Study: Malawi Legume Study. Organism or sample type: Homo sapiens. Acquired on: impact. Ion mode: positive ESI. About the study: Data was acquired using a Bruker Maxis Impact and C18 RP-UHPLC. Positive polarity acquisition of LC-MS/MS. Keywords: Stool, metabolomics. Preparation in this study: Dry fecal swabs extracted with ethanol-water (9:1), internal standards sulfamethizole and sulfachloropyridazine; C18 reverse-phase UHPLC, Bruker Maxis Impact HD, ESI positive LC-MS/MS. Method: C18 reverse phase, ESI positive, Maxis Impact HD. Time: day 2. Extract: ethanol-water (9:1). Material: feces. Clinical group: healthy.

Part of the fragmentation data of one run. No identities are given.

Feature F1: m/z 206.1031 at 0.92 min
118.069:71 132.085:40 142.067:25 143.078:42 144.084:115 146.064:354 147.066:29 159.094:64 170.061:31 188.074:999 189.077:100 206.105:27

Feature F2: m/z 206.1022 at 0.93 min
118.070:125 130.067:22 132.084:35 142.069:64 143.075:36 144.084:106 146.064:421 147.066:30 159.094:80 170.063:54 188.073:999 189.076:110

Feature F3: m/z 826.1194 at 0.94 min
132.084:51 159.099:31 181.021:29 188.071:160 189.074:39 203.054:27 205.100:314 274.946:26 400.090:35 413.971:40 441.139:27 475.989:30 530.427:30 540.010:53 589.932:28 622.028:999 623.025:68 623.234:29 644.014:26 644.185:27 683.219:35 803.916:27

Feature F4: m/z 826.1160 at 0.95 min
159.092:36 188.075:322 189.072:46 203.052:99 205.100:267 206.097:71 289.937:51 331.958:57 365.824:50 413.986:41 429.414:37 475.985:37 477.994:39 539.998:45 542.587:38 558.023:51 610.251:56 621.918:70 622.030:999 623.030:172 644.007:42 713.854:38

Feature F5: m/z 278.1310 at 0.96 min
83.982:79 104.054:89 123.071:347 130.053:89 133.042:113 134.074:84 139.090:76 142.127:76 150.065:284 176.979:76 189.118:92 197.104:95 203.094:71 216.101:202 219.087:210 232.104:79 233.062:74 233.102:342 234.961:74 261.101:999 262.107:555 263.108:226

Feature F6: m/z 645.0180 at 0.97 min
123.060:908 138.063:908 255.012:605 261.039:726 282.813:696 297.159:636 307.843:999 321.131:636 337.224:666 342.876:847 376.416:726 396.968:666 404.885:636 410.055:817 413.158:847 442.930:666 461.456:787 491.014:969 494.767:878 497.088:757 541.711:636 622.047:938

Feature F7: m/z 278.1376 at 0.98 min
84.050:62 85.036:71 121.105:64 123.070:454 150.061:233 161.082:68 187.101:98 196.028:87 213.992:64 215.039:91 216.109:68 218.163:89 219.088:151 233.109:87 234.115:73 247.083:146 248.082:75 248.889:75 261.065:82 261.101:999 262.109:324 263.107:125

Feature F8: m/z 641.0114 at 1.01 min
136.067:666 188.070:437 227.247:603 249.996:541 287.011:520 308.162:437 312.137:479 327.015:416 380.415:812 385.913:458 491.382:603 491.674:458 501.987:437 503.420:583 535.152:416 542.580:437 552.413:437 573.276:791 601.985:520 602.033:583 622.023:874 641.017:999

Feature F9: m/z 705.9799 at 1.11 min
186.074:84 187.015:61 265.910:69 395.891:50 398.150:61 411.274:48 501.731:76 505.024:52 515.023:65 531.782:55 545.900:71 553.948:63 581.856:76 611.022:52 616.353:63 620.298:63 636.287:52 644.011:999 645.006:101 649.145:59 685.961:52 705.973:212

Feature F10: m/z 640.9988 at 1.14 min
180.107:256 221.002:384 228.984:333 316.952:295 324.959:320 326.184:333 351.946:256 356.016:384 357.231:756 365.122:320 385.846:307 396.460:487 427.501:307 435.972:256 447.952:346 478.030:346 502.426:410 529.814:295 582.031:333 602.020:359 637.973:525 641.008:999

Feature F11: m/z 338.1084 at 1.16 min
97.107:187 132.106:135 137.137:155 161.964:168 169.037:168 178.075:413 224.081:541 227.088:142 232.141:148 238.965:174 242.161:174 246.979:142 252.090:148 268.881:148 269.060:168 269.859:148 285.015:161 287.114:180 313.204:213 320.159:161 331.219:593 338.105:999

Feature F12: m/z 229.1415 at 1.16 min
86.080:34 86.101:420 112.055:42 116.075:999 119.054:65 157.004:42 159.010:69 159.986:55 164.986:55 181.050:61 181.953:71 187.239:40 193.128:36 196.126:63 201.011:36 205.973:46 219.026:42 223.097:40

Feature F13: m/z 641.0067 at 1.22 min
129.068:491 204.090:410 286.874:426 297.194:426 315.018:524 332.016:393 332.220:393 373.080:442 392.957:459 436.293:442 450.988:491 459.932:524 487.076:442 538.005:410 541.466:410 553.969:672 564.316:540 569.644:557 572.761:459 591.563:426 591.612:475 641.007:999

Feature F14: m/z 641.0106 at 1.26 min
127.047:442 166.918:573 203.103:377 337.191:344 382.116:328 404.886:377 420.156:360 426.022:377 458.487:410 467.001:328 474.044:328 498.262:360 500.660:328 501.883:426 504.894:524 517.582:377 526.146:344 551.764:459 590.063:459 622.042:999 622.242:344 633.268:426

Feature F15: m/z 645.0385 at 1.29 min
184.970:444 206.926:577 300.905:599 321.991:555 355.943:555 396.911:689 409.120:732 409.894:533 416.981:755 417.268:622 443.511:533 450.124:444 460.710:689 470.543:444 482.667:511 497.211:466 516.992:466 527.766:444 534.920:732 535.041:599 559.123:466 597.181:999

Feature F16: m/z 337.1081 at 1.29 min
98.066:66 122.065:46 133.055:61 144.084:58 161.016:73 199.017:56 248.903:46 257.070:61 284.934:71 285.132:89 295.164:81 296.131:43 301.105:71 305.178:83 313.211:46 331.071:76 331.221:162 335.279:83 337.105:999

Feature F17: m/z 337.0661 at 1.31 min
121.034:460 129.112:634 132.894:444 156.018:523 165.005:396 192.073:428 193.169:602 206.068:349 208.096:333 220.945:634 233.128:507 246.028:349 246.156:428 250.934:999 252.922:444 258.032:444 274.951:333 322.109:475 331.215:903 332.227:602 335.166:523 335.199:428

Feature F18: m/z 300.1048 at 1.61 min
85.080:55 89.069:73 101.071:57 108.041:59 134.063:194 135.069:92 150.052:66 156.012:77 162.053:106 163.068:62 198.024:999 199.030:293 210.990:62 216.993:66 255.994:66 257.244:66 260.989:62 273.095:62 281.179:66 282.091:57 298.089:101 300.104:691

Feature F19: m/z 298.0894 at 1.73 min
100.066:68 101.074:212 108.049:179 130.092:66 134.062:732 141.128:66 157.147:66 162.071:154 183.006:71 185.138:119 198.023:999 199.026:96 215.054:96 232.095:81 235.035:66 239.055:76 244.166:71 256.077:126 257.075:134 257.248:86 258.098:76 298.087:550

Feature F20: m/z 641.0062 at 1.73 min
204.978:466 217.016:450 283.832:733 296.779:466 320.847:483 354.060:566 360.091:500 374.260:483 381.394:433 385.978:516 409.045:566 449.051:433 458.389:799 484.415:500 518.004:549 544.468:549 553.166:666 557.427:583 559.560:649 577.946:450 602.027:999 635.893:450

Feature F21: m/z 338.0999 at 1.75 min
84.079:632 99.060:489 105.049:591 117.120:652 130.090:591 134.063:428 159.083:612 163.058:530 170.085:632 200.140:428 219.085:693 241.083:530 244.028:489 268.092:612 281.179:693 288.120:448 313.005:672 315.163:530 321.968:428 331.215:999 334.026:571 335.176:571

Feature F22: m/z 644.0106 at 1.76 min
138.056:38 250.025:39 262.949:37 485.289:38 508.945:34 509.168:39 517.993:35 518.021:39 518.113:34 522.004:36 540.489:34 547.977:36 571.206:34 591.658:43 601.099:34 601.961:54 610.288:38 628.739:38 637.260:44 640.837:34 641.008:146 644.011:999

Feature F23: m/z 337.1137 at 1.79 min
110.077:492 133.099:343 187.035:298 191.132:268 195.982:268 205.984:626 214.090:477 234.047:298 237.008:403 260.089:254 266.008:432 289.027:268 299.080:313 309.373:373 312.935:328 328.065:567 331.226:999 334.781:239 335.188:239

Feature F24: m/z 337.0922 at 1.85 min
84.089:426 95.093:397 104.060:294 129.104:440 130.065:999 152.085:558 183.027:294 186.926:323 192.100:279 210.902:397 224.114:455 247.143:308 261.128:367 270.146:294 277.056:308 290.911:338 293.254:500 294.959:294 303.943:455 307.816:500 331.206:338 335.220:338

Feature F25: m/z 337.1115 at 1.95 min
143.118:51 144.006:47 144.072:47 148.063:44 160.063:40 164.062:61 197.036:40 204.020:55 206.114:68 246.046:44 254.106:40 258.077:47 261.031:59 268.138:61 287.138:53 293.187:49 308.908:40 313.126:64 313.195:89 319.222:72 335.083:47 337.107:999

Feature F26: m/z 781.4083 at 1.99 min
187.113:422 199.110:122 200.100:87 202.137:99 221.942:90 255.129:87 308.115:90 313.185:96 355.199:417 356.205:157 357.978:99 367.204:114 397.200:96 464.006:108 520.429:96 553.302:245 596.301:108 622.016:90 643.711:99 644.010:105 687.253:93 781.407:999

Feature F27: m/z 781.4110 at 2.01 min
169.101:81 182.097:69 187.110:363 199.111:143 270.147:76 278.150:99 354.981:65 355.201:67 356.191:72 367.166:81 367.195:102 425.340:90 429.386:88 553.299:176 554.304:72 566.520:79 595.315:90 644.000:67 663.105:118 694.182:79 702.235:72 781.407:999

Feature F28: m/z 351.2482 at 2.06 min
97.105:190 104.066:280 116.087:202 120.068:149 150.092:155 157.093:190 181.095:161 188.120:149 191.078:178 206.118:999 207.103:274 207.127:167 225.980:190 229.156:161 237.120:161 264.974:149 311.171:167 323.094:161 323.241:155 328.998:220 333.124:161 351.248:541

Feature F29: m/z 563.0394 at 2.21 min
155.034:53 156.012:68 156.084:59 238.144:49 249.016:48 271.032:112 291.147:293 293.016:999 294.015:290 295.027:107 296.030:82 296.134:68 311.027:97 312.062:71 312.925:56 363.006:63 429.002:64 471.267:69 518.009:48 526.715:49 550.992:56 561.162:49

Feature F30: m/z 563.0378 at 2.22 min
87.051:21 156.013:32 268.058:20 271.031:40 272.028:21 287.864:23 290.809:23 291.148:105 292.061:20 293.014:999 294.018:115 295.015:111 311.025:78 428.479:22 428.702:28 443.534:24 444.066:21 462.802:26 480.662:21 560.974:26

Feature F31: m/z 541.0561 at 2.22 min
108.049:65 116.032:64 123.084:55 156.014:501 157.019:55 158.019:54 161.051:54 236.123:36 271.032:999 272.034:154 273.027:105 311.030:41 331.193:37 339.095:41 363.006:47 398.035:47 403.101:38 428.711:40 456.711:52 470.505:46 499.250:37 538.810:37

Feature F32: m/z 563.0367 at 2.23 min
138.042:33 163.082:36 192.073:47 195.972:36 205.076:33 216.102:39 271.031:61 293.014:999 294.013:90 295.012:127 295.836:45 303.959:38 311.027:112 363.014:74 383.897:36 390.958:36 401.178:39 404.050:44 433.980:50 451.114:34 451.356:40 535.261:43

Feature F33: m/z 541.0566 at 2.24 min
156.014:363 157.018:60 162.105:53 171.082:60 176.126:53 179.056:60 271.033:999 272.034:132 273.030:119 285.063:68 290.028:60 317.090:62 370.692:74 404.738:57 436.201:68 445.147:68 453.727:60 460.267:66 470.151:55 480.057:83 492.877:91 538.244:60

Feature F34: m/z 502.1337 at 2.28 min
108.050:159 112.113:162 149.084:111 156.010:999 173.079:135 269.128:199 287.288:135 307.081:122 315.139:175 330.105:138 347.129:169 362.020:122 387.173:128 423.179:125 431.126:125 445.487:108 461.164:115 497.180:125 499.319:263 500.267:115 500.334:186 502.134:716

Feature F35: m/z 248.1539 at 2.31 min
84.088:60 107.054:118 110.100:62 112.117:77 119.055:192 120.061:110 129.143:77 155.118:281 156.125:66 163.022:58 176.147:79 210.066:62 212.188:66 225.094:999 226.062:60 226.096:165 227.101:62 229.207:364 230.208:99 237.033:60 240.123:70 248.154:602

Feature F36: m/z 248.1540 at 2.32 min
107.053:119 112.116:104 113.076:63 119.053:98 129.144:81 154.082:68 155.102:81 155.122:404 178.058:57 179.089:60 210.069:84 211.081:57 212.180:110 221.012:51 224.986:66 225.093:928 226.098:191 229.204:473 229.245:53 230.205:62 240.149:81 248.153:999

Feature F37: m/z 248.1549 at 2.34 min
84.089:23 91.058:28 107.053:38 112.118:74 115.136:27 118.090:48 119.053:74 120.060:59 129.143:31 131.052:31 155.122:215 156.127:63 172.148:23 181.067:25 182.075:24 207.081:42 225.094:629 226.096:101 227.150:98 229.204:371 230.207:30 248.154:999

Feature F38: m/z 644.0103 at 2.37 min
135.096:92 140.081:92 150.095:114 215.154:105 243.031:83 244.084:95 286.122:89 286.934:89 295.077:98 316.024:105 335.204:86 338.122:138 385.188:101 423.964:98 430.949:83 481.569:101 506.743:105 509.438:98 550.474:157 594.426:86 641.509:86 644.012:999

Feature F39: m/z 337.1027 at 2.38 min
113.100:73 118.080:90 118.997:73 120.087:68 125.082:84 131.085:87 132.090:82 157.103:82 168.085:71 214.055:79 225.061:76 251.140:71 253.113:98 254.869:73 291.799:71 292.162:79 292.993:98 295.078:87 299.038:131 300.132:82 334.055:82 337.106:999

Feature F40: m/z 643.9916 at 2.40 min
84.087:538 86.100:615 176.901:596 189.057:538 245.174:692 249.086:461 356.172:538 363.880:480 364.076:500 378.978:480 384.972:500 422.902:519 470.048:480 541.294:557 545.026:480 549.741:480 555.999:480 602.021:961 624.325:846 636.932:538 640.990:999 641.503:615

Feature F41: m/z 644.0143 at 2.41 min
145.104:61 175.947:54 249.127:58 264.974:59 290.023:58 300.950:52 369.074:61 382.985:61 416.419:52 425.266:54 426.043:52 458.912:52 494.220:61 512.399:83 527.177:68 549.627:56 578.418:54 603.618:77 622.006:58 622.058:61 641.012:216 644.010:999

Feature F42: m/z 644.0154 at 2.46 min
116.080:67 120.085:75 128.118:57 153.012:85 213.127:59 227.083:79 251.042:53 357.159:57 361.087:55 385.265:59 390.068:57 403.083:53 443.102:79 493.599:53 508.670:59 546.364:73 553.307:63 622.046:57 630.295:59 641.009:162 641.493:95 644.006:999

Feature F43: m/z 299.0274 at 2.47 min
93.040:134 117.074:85 136.044:188 148.055:364 169.097:85 173.119:100 177.111:103 181.020:91 184.008:446 215.058:82 215.968:94 216.951:82 244.131:103 249.050:109 249.098:88 250.068:91 259.128:100 274.089:121 274.904:106 275.201:121 284.143:118 299.031:999

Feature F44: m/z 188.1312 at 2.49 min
84.960:58 86.101:117 102.968:76 108.963:76 112.995:58 118.065:82 118.091:999 118.946:67 119.090:119 119.978:55 125.099:70 128.957:125 133.972:99 142.127:597 145.932:58 148.086:169 163.942:134 170.117:181 170.945:82 177.047:90 181.960:93 188.135:172

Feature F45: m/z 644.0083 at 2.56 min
136.082:131 156.013:79 192.032:85 212.059:91 213.123:79 214.131:100 272.342:104 407.995:97 412.249:88 417.060:88 514.460:125 520.744:110 558.953:85 563.438:79 594.556:79 597.174:94 597.326:107 610.622:165 624.292:100 634.295:97 640.781:79 644.017:999

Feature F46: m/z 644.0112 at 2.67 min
93.979:122 247.118:104 251.161:88 264.151:134 380.044:85 401.106:97 422.675:97 457.401:119 460.928:91 478.587:104 497.271:97 498.543:110 520.611:122 528.097:88 536.537:110 542.239:125 565.083:88 602.015:143 619.959:97 622.027:165 641.001:107 644.008:999

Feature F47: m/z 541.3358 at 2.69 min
100.080:154 171.154:73 172.155:90 181.189:78 203.111:71 206.123:118 207.121:102 247.050:73 248.965:80 279.125:92 286.032:80 313.175:78 327.098:76 374.700:107 376.282:76 443.209:88 448.877:95 454.230:76 491.135:76 533.716:95 539.259:194 541.333:999

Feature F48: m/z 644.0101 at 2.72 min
120.087:91 293.049:132 307.043:113 339.149:91 352.417:123 355.963:126 371.827:107 412.712:110 428.249:101 428.731:107 431.256:101 437.474:101 448.879:107 475.893:104 490.233:117 531.965:132 554.566:107 564.568:110 582.922:104 602.011:139 641.001:243 644.009:999

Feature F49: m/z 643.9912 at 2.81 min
84.047:483 169.133:466 219.018:633 245.149:600 263.143:466 302.142:533 335.010:516 343.967:466 356.158:466 457.067:516 460.511:516 485.737:616 526.065:566 537.504:616 582.026:483 582.521:533 599.821:533 602.018:516 615.275:550 626.187:566 641.013:999 642.417:566

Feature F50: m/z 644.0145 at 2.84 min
172.085:77 187.012:87 283.033:89 308.143:84 321.015:67 349.969:67 386.218:72 391.192:67 474.249:91 482.182:79 488.666:72 510.197:77 513.394:82 546.783:72 552.569:67 554.433:82 595.729:67 597.012:70 602.021:72 603.068:67 641.007:128 644.012:999

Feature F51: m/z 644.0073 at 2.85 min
147.076:95 234.030:97 259.080:83 314.177:78 323.037:109 329.171:97 369.101:83 380.012:97 394.127:89 407.060:78 410.958:81 414.152:92 435.036:78 473.181:83 494.463:103 497.378:95 519.872:83 521.212:131 547.860:92 641.002:198 641.493:120 644.013:999

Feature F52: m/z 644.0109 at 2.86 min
116.077:74 144.085:60 213.127:111 227.948:65 265.946:63 291.150:83 325.126:63 336.067:63 351.887:65 420.108:65 456.728:60 488.321:74 504.439:79 506.193:74 521.486:93 558.481:74 563.043:93 602.214:60 622.025:81 641.011:179 641.998:104 644.010:999

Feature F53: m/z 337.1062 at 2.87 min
82.072:63 86.066:73 114.066:73 126.096:63 129.104:66 159.099:71 164.067:63 168.985:63 177.084:66 186.078:68 193.037:73 196.957:63 233.163:84 244.064:123 267.073:63 275.124:87 303.057:79 311.996:73 315.015:79 331.189:87 335.140:87 337.105:999

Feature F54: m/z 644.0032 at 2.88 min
221.098:90 232.971:90 363.980:103 405.929:109 407.221:87 456.700:112 471.099:109 482.220:90 495.996:87 518.145:96 520.338:112 527.119:106 531.267:100 550.065:112 598.193:90 604.021:138 638.073:106 640.875:151 641.005:135 641.291:87 641.737:87 644.008:999

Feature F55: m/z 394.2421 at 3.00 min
119.092:147 120.085:115 149.087:151 180.104:215 183.107:111 194.098:151 208.117:171 211.098:187 212.099:171 213.128:115 226.124:147 238.085:115 269.940:139 271.122:999 272.127:322 314.697:127 329.064:179 329.993:131 347.891:119 355.140:123 381.113:115 392.111:135

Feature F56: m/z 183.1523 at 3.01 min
85.068:55 86.102:87 90.955:58 97.974:158 117.983:91 124.039:78 141.966:103 142.982:68 143.968:68 143.979:81 156.142:999 156.860:65 157.145:116 159.968:188 164.074:84 169.087:71 170.014:58 177.019:58 180.002:91 183.152:501

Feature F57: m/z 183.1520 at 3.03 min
85.068:88 97.972:39 112.947:49 113.939:62 131.976:51 143.057:39 143.961:34 156.098:49 156.141:999 157.143:94 159.020:32 159.076:126 159.973:441 160.036:49 162.066:39 178.991:88 183.150:650

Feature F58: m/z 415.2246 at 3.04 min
137.064:131 149.066:72 180.103:92 220.137:591 221.142:61 237.161:345 238.158:52 250.143:253 251.155:63 257.324:56 266.903:57 267.172:248 268.150:54 276.119:92 281.066:90 290.167:59 307.068:81 311.144:52 387.075:57 394.106:63 403.193:54 415.227:999

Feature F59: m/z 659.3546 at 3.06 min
136.077:97 226.153:130 228.103:86 229.156:266 267.000:78 306.947:78 311.188:83 335.022:78 363.192:86 373.971:83 411.226:100 435.051:83 476.167:83 499.178:86 499.257:78 511.732:94 543.175:108 557.944:86 642.370:133 657.232:103 657.298:83 659.356:999

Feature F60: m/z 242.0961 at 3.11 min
91.059:63 99.989:76 110.076:83 122.040:66 130.992:110 137.064:508 144.964:80 154.086:93 161.061:66 174.018:66 174.042:302 179.004:113 187.030:66 210.017:66 215.023:129 219.024:106 219.054:80 220.002:93 220.086:110 221.007:129 235.080:86 242.095:999
